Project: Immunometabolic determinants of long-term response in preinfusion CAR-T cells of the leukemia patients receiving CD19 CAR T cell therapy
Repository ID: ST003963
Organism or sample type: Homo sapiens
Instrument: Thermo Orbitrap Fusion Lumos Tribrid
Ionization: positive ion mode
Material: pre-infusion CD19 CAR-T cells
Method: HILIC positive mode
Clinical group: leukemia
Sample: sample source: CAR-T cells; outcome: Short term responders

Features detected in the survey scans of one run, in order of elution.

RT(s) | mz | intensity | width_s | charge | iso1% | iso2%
39 | 391.2843 | 9.6e4 | 9 | - | - | -
40 | 113.1073 | 9.6e5 | 9 | - | - | -
40 | 211.9972 | 1.6e5 | 38 | - | - | -
40 | 262.1915 | 1.2e5 | 14 | - | - | -
40 | 240.1959 | 1.2e5 | 4 | - | - | -
40 | 169.1335 | 1.1e5 | 21 | - | - | -
40 | 258.2064 | 1.9e5 | 47 | - | - | -
41 | 341.1957 | 1.1e5 | 7 | - | - | -
41 | 127.0750 | 1.0e5 | 12 | - | - | -
41 | 126.1364 | 9.9e4 | 13 | - | - | -
43 | 318.1912 | 1.7e5 | 47 | - | - | -
43 | 113.1072 | 9.0e5 | 3 | 1 | 8 | -
44 | 126.0549 | 1.1e5 | 9 | - | - | -
44 | 265.1629 | 2.8e5 | 47 | - | - | -
44 | 100.0505 | 1.2e5 | 20 | - | - | -
44 | 223.1188 | 1.1e5 | 8 | - | - | -
44 | 187.0978 | 1.1e5 | 5 | - | - | -
44 | 164.0818 | 1.0e5 | 4 | - | - | -
44 | 184.1697 | 1.0e5 | 41 | - | - | -
44 | 106.0651 | 1.0e5 | 6 | - | - | -
44 | 181.0860 | 9.2e4 | 9 | - | - | -
45 | 122.0713 | 1.1e6 | 5 | - | - | -
45 | 149.0822 | 6.3e5 | 3 | - | - | -
45 | 136.0869 | 5.9e5 | 5 | - | - | -
45 | 161.0821 | 4.4e5 | 4 | - | - | -
45 | 179.0928 | 4.0e5 | 4 | - | - | -
45 | 148.0869 | 2.4e5 | 4 | - | - | -
45 | 177.1134 | 2.2e5 | 6 | - | - | -
45 | 216.1241 | 1.6e5 | 7 | - | - | -
45 | 231.1355 | 1.6e5 | 8 | - | - | -
45 | 100.0392 | 1.3e5 | 11 | - | - | -
45 | 270.1459 | 1.3e5 | 13 | - | - | -
45 | 228.1239 | 1.1e5 | 8 | - | - | -
45 | 211.9972 | 1.1e5 | 8 | - | - | -
45 | 176.1061 | 1.0e5 | 4 | - | - | -
45 | 230.1394 | 9.5e4 | 10 | - | - | -
45 | 255.1349 | 9.3e4 | 3 | - | - | -
45 | 164.0931 | 9.2e4 | 6 | - | - | -
45 | 101.0709 | 1.0e6 | 5 | - | - | -
45 | 112.0869 | 6.5e5 | 7 | - | - | -
45 | 151.0976 | 6.3e5 | 5 | - | - | -
45 | 137.0821 | 5.0e5 | 4 | - | - | -
45 | 126.1025 | 4.5e5 | 3 | - | - | -
45 | 138.1025 | 4.3e5 | 5 | - | - | -
45 | 190.1087 | 4.1e5 | 6 | - | - | -
45 | 165.1134 | 3.7e5 | 3 | - | - | -
45 | 167.0927 | 3.2e5 | 6 | - | - | -
45 | 178.1088 | 2.7e5 | 7 | - | - | -
45 | 188.0930 | 2.6e5 | 6 | - | - | -
45 | 243.1347 | 2.4e5 | 7 | - | - | -
45 | 220.1192 | 1.6e5 | 3 | - | - | -
45 | 147.0553 | 1.5e5 | 47 | - | - | -
45 | 206.1398 | 1.5e5 | 7 | - | - | -
45 | 184.1081 | 1.4e5 | 4 | - | - | -
45 | 215.1037 | 1.3e5 | 6 | - | - | -
45 | 203.1036 | 1.3e5 | 5 | - | - | -
45 | 218.1399 | 1.2e5 | 13 | - | - | -
45 | 167.1291 | 1.2e5 | 6 | - | - | -
45 | 208.1192 | 1.2e5 | 6 | - | - | -
45 | 268.1306 | 1.1e5 | 3 | - | - | -
45 | 133.0760 | 9.7e4 | 7 | - | - | -
45 | 148.1121 | 9.6e4 | 4 | - | - | -
45 | 137.1072 | 9.4e4 | 10 | - | - | -
45 | 256.1545 | 9.3e4 | 16 | - | - | -
45 | 227.1039 | 9.3e4 | 3 | - | - | -
46 | 82.0651 | 1.2e5 | 13 | - | - | -
46 | 175.0978 | 2.8e5 | 7 | - | - | -
46 | 181.1085 | 1.8e5 | 7 | - | - | -
46 | 139.0978 | 1.7e5 | 6 | - | - | -
46 | 156.0767 | 1.3e5 | 6 | - | - | -
46 | 152.1182 | 9.7e4 | 4 | - | - | -
47 | 123.0803 | 8.6e5 | 4 | - | - | -
47 | 492.3236 | 3.9e5 | 2 | - | - | -
47 | 419.2348 | 3.0e5 | 2 | - | - | -
47 | 438.3789 | 1.0e5 | 28 | - | - | -
47 | 257.1274 | 9.2e4 | 8 | - | - | -
48 | 110.0712 | 1.1e6 | 4 | - | - | -
49 | 679.3636 | 1.9e5 | 4 | - | - | -
49 | 788.5518 | 1.1e5 | 3 | - | - | -
49 | 70.8113 | 8.1e5 | 3 | - | - | -
49 | 663.4535 | 7.4e5 | 8 | 1 | 51 | -
49 | 616.4785 | 5.0e5 | 6 | 1 | 42 | -
49 | 588.4472 | 4.7e5 | 3 | 1 | 43 | -
49 | 72.7032 | 4.6e5 | 2 | - | - | -
49 | 70.8126 | 4.3e5 | 2 | - | - | -
49 | 611.1850 | 3.7e5 | 6 | - | - | -
49 | 70.9228 | 2.7e5 | 2 | - | - | -
49 | 702.2129 | 2.7e5 | 3 | 1 | 72 | -
49 | 630.4940 | 2.6e5 | 4 | - | - | -
49 | 565.2477 | 2.4e5 | 4 | - | - | -
49 | 72.7045 | 2.2e5 | 3 | - | - | -
49 | 561.2463 | 2.1e5 | 4 | - | - | -
49 | 680.4800 | 1.6e5 | 5 | - | - | -
49 | 313.2375 | 1.6e5 | 3 | - | - | -
49 | 70.9241 | 1.3e5 | 3 | - | - | -
50 | 581.2427 | 8.9e5 | 3 | 1 | 34 | -
50 | 695.3584 | 6.0e5 | 3 | 1 | 36 | -
50 | 420.3323 | 5.8e5 | 3 | - | - | -
50 | 355.0699 | 5.1e5 | 5 | 1 | 24 | -
50 | 694.3992 | 3.3e5 | 4 | - | - | -
50 | 121.0284 | 2.9e5 | 5 | - | - | -
50 | 628.1947 | 2.9e5 | 5 | - | - | -
50 | 263.1278 | 2.7e5 | 6 | - | - | -
50 | 629.1960 | 1.9e5 | 2 | 1 | 59 | -
50 | 248.0589 | 1.6e5 | 4 | - | - | -
50 | 411.1800 | 1.6e5 | 2 | - | - | -
50 | 659.2871 | 1.5e5 | 4 | - | - | -
50 | 682.3631 | 1.1e5 | 5 | - | - | -
51 | 548.3008 | 1.1e6 | 4 | 1 | 36 | -
51 | 371.1013 | 7.8e5 | 5 | 1 | 24 | 15
51 | 251.0469 | 5.4e5 | 4 | - | - | -
51 | 589.3272 | 4.0e5 | 3 | - | - | -
51 | 171.1379 | 2.9e5 | 3 | - | - | -
51 | 223.0637 | 2.8e5 | 5 | - | - | -
51 | 554.1758 | 2.7e5 | 3 | 1 | 39 | -
51 | 445.1201 | 2.1e5 | 3 | - | - | -
51 | 167.0338 | 1.5e5 | 6 | - | - | -
51 | 776.5148 | 1.1e5 | 2 | - | - | -
51 | 560.2435 | 6.2e5 | 4 | - | - | -
51 | 522.3062 | 3.6e5 | 4 | - | - | -
51 | 670.4675 | 2.4e5 | 5 | 1 | 55 | -
51 | 309.2063 | 2.3e5 | 6 | - | - | -
51 | 340.3575 | 2.0e5 | 3 | - | - | -
51 | 579.1670 | 1.5e5 | 3 | - | - | -
51 | 590.4270 | 1.5e5 | 2 | - | - | -
51 | 297.0826 | 1.2e5 | 3 | - | - | -
51 | 596.1936 | 1.1e5 | 2 | - | - | -
52 | 610.1842 | 5.5e5 | 7 | - | - | -
52 | 576.4104 | 4.1e5 | 3 | 1 | 35 | -
52 | 407.2794 | 3.4e5 | 3 | - | - | -
52 | 612.1835 | 2.3e5 | 11 | 1 | 41 | -
52 | 413.2301 | 1.8e5 | 5 | - | - | -
52 | 577.5189 | 1.3e5 | 6 | - | - | -
52 | 173.1284 | 1.2e5 | 52 | - | - | -
52 | 387.3262 | 1.1e5 | 3 | - | - | -
52 | 457.3039 | 6.9e5 | 3 | 1 | 24 | -
52 | 98.9841 | 5.4e5 | 3 | - | - | -
52 | 525.1801 | 4.1e5 | 3 | - | - | -
52 | 421.2326 | 3.3e5 | 2 | - | - | -
52 | 355.2247 | 3.2e5 | 3 | - | - | -
52 | 690.4573 | 2.5e5 | 5 | - | - | -
52 | 674.4621 | 2.2e5 | 5 | - | - | -
52 | 255.1955 | 1.2e5 | 3 | - | - | -
53 | 531.4078 | 1.1e6 | 7 | 1 | 31 | -
53 | 279.1592 | 5.8e5 | 6 | 1 | 16 | -
53 | 385.3467 | 5.4e5 | 6 | 1 | 34 | -
53 | 432.2593 | 4.7e5 | 4 | - | - | -
53 | 383.3309 | 4.1e5 | 10 | - | - | -
53 | 562.3948 | 4.0e5 | 3 | - | - | -
53 | 683.3467 | 4.0e5 | 4 | 1 | 41 | -
53 | 115.0753 | 3.7e5 | 11 | - | - | -
53 | 408.2933 | 3.1e5 | 3 | - | - | -
53 | 313.1201 | 3.1e5 | 3 | - | - | -
53 | 415.2332 | 3.1e5 | 3 | - | - | -
53 | 542.2068 | 2.7e5 | 4 | - | - | -
53 | 653.4414 | 2.0e5 | 6 | - | - | -
53 | 303.2322 | 1.9e5 | 3 | - | - | -
53 | 384.3344 | 1.8e5 | 5 | - | - | -
53 | 323.1855 | 1.8e5 | 12 | - | - | -
53 | 270.2793 | 1.8e5 | 3 | - | - | -
53 | 341.2684 | 1.7e5 | 4 | - | - | -
53 | 547.3997 | 1.6e5 | 4 | - | - | -
53 | 320.2069 | 1.6e5 | 6 | - | - | -
53 | 339.2894 | 1.5e5 | 6 | - | - | -
53 | 378.2124 | 1.2e5 | 6 | - | - | -
53 | 182.1653 | 1.1e5 | 26 | - | - | -
53 | 369.1826 | 7.0e5 | 3 | 1 | 29 | -
53 | 112.0868 | 4.6e5 | 3 | - | - | -
53 | 386.2093 | 2.9e5 | 4 | - | - | -
53 | 237.1850 | 2.4e5 | 5 | - | - | -
53 | 401.2169 | 2.0e5 | 3 | - | - | -
53 | 127.0753 | 1.4e5 | 10 | - | - | -
54 | 208.1696 | 8.4e5 | 4 | 1 | 16 | -
54 | 198.1852 | 7.7e5 | 4 | - | - | -
54 | 136.0867 | 7.4e5 | 5 | - | - | -
54 | 173.1324 | 6.6e5 | 3 | - | - | -
54 | 418.2435 | 6.6e5 | 3 | - | - | -
54 | 191.1431 | 6.0e5 | 4 | - | - | -
54 | 161.0821 | 6.0e5 | 2 | - | - | -
54 | 138.1025 | 5.4e5 | 4 | - | - | -
54 | 376.2594 | 4.7e5 | 2 | - | - | -
54 | 137.0821 | 4.3e5 | 6 | - | - | -
54 | 366.3731 | 3.5e5 | 5 | - | - | -
54 | 163.1481 | 3.5e5 | 3 | - | - | -
54 | 706.4514 | 3.1e5 | 3 | - | - | -
54 | 190.1088 | 3.0e5 | 7 | - | - | -
54 | 636.4781 | 2.9e5 | 3 | - | - | -
54 | 178.1088 | 2.7e5 | 4 | - | - | -
54 | 350.3264 | 2.7e5 | 4 | - | - | -
54 | 125.0960 | 2.7e5 | 10 | - | - | -
54 | 195.1379 | 2.6e5 | 14 | - | - | -
54 | 175.0978 | 2.5e5 | 4 | - | - | -
54 | 121.0639 | 2.4e5 | 3 | - | - | -
54 | 665.4996 | 2.3e5 | 2 | - | - | -
54 | 227.1277 | 2.1e5 | 9 | - | - | -
54 | 181.1588 | 2.1e5 | 5 | - | - | -
54 | 303.3050 | 2.0e5 | 4 | - | - | -
54 | 227.1642 | 2.0e5 | 6 | - | - | -
54 | 429.3729 | 2.0e5 | 5 | - | - | -
54 | 216.1240 | 1.8e5 | 5 | - | - | -
